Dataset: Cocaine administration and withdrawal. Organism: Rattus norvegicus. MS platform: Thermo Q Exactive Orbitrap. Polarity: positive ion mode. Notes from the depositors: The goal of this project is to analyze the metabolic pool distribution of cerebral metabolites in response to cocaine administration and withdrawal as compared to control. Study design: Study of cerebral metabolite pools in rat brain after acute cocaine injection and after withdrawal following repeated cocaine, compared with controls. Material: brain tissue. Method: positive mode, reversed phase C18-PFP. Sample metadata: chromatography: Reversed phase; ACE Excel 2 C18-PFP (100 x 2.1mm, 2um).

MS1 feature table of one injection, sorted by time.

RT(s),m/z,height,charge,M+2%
165,407.3,4.3e4,-,-
165,707.3,4.1e4,-,-
165,723.8,4.0e4,-,-
165,724.8,3.7e4,-,-
165,732.5,3.5e4,-,-
165,558.0,3.4e4,-,-
165,688.2,3.2e4,1,-
166,739.4,1.2e5,-,-
166,815.6,9.3e4,1,-
166,955.7,6.9e4,-,-
166,646.5,6.0e4,-,-
166,591.0,4.6e4,-,-
166,736.7,3.8e4,-,-
166,117.2,3.3e4,-,-
166,563.9,5.9e4,-,-
166,618.2,5.9e4,-,-
166,840.6,5.5e4,-,-
166,653.3,4.8e4,-,-
166,716.1,3.5e4,-,-
166,339.2,3.3e4,-,-
166,842.3,7.7e4,-,-
166,301.3,7.6e4,-,-
166,660.2,7.3e4,-,-
166,792.2,6.8e4,1,-
166,561.3,5.7e4,-,-
166,131.2,5.0e4,-,-
166,824.6,4.7e4,-,-
166,780.4,4.2e4,-,-
166,833.9,3.6e4,-,-
166,859.7,3.3e4,-,-
166,686.2,3.2e4,-,-
166,556.0,3.2e4,-,-
167,238.2,1.2e5,1,-
167,248.1,1.0e5,-,-
167,594.5,6.9e4,-,-
167,240.2,5.4e4,-,-
167,985.6,5.4e4,-,-
167,756.1,5.1e4,1,-
167,633.5,4.2e4,-,-
167,149.1,9.8e4,-,-
